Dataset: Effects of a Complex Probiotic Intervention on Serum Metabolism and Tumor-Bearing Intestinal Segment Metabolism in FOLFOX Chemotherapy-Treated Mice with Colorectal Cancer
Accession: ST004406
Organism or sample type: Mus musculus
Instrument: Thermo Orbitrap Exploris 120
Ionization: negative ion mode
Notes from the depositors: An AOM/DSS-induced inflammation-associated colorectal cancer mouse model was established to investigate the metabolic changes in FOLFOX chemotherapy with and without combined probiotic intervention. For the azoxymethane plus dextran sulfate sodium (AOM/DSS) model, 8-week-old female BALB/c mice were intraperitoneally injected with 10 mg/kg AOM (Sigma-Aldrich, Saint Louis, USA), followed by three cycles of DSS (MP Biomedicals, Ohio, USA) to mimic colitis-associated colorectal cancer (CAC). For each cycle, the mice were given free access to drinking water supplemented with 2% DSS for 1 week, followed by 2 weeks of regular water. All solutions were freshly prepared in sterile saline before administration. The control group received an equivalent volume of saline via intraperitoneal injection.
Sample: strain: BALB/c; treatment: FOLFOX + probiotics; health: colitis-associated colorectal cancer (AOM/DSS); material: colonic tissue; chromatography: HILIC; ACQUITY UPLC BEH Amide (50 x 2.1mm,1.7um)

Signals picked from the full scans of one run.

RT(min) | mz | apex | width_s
4.08 | 256.045 | 3.1e5 | 3
4.08 | 260.088 | 2.6e5 | 5
4.08 | 434.036 | 2.4e5 | 4
4.08 | 288.939 | 2.3e5 | 4
4.08 | 457.014 | 2.3e5 | 3
4.08 | 415.062 | 2.1e5 | 3
4.08 | 344.025 | 2.0e5 | 5
4.08 | 192.987 | 1.8e5 | 5
4.08 | 361.016 | 1.7e5 | 5
4.08 | 398.954 | 1.6e5 | 3
4.08 | 456.018 | 1.6e5 | 4
4.08 | 305.044 | 1.5e5 | 20
4.08 | 428.058 | 1.4e5 | 5
4.09 | 258.985 | 1.1e6 | 5
4.09 | 404.046 | 8.5e5 | 5
4.09 | 298.032 | 4.0e5 | 3
4.09 | 492.041 | 3.1e5 | 4
4.09 | 242.990 | 2.5e5 | 3
4.09 | 145.014 | 2.3e5 | 4
4.09 | 426.029 | 2.3e5 | 5
4.09 | 645.095 | 2.1e5 | 5
4.09 | 334.124 | 2.1e5 | 5
4.09 | 407.021 | 1.8e5 | 5
4.09 | 250.993 | 1.8e5 | 5
4.09 | 261.024 | 1.7e5 | 3
4.09 | 341.003 | 1.5e5 | 5
4.09 | 369.019 | 1.4e5 | 4
4.10 | 487.096 | 1.3e6 | 3
4.10 | 613.138 | 1.1e6 | 3
4.10 | 239.016 | 5.0e5 | 18
4.10 | 171.006 | 4.4e5 | 5
4.12 | 262.056 | 1.0e6 | 3
4.12 | 285.072 | 9.2e5 | 3
4.12 | 473.080 | 8.0e5 | 3
4.12 | 115.003 | 4.6e5 | 21
4.12 | 136.964 | 3.4e5 | 3
4.12 | 443.069 | 2.9e5 | 3
4.12 | 320.109 | 1.9e5 | 3
4.13 | 566.122 | 8.7e5 | 5
4.13 | 399.008 | 6.4e5 | 5
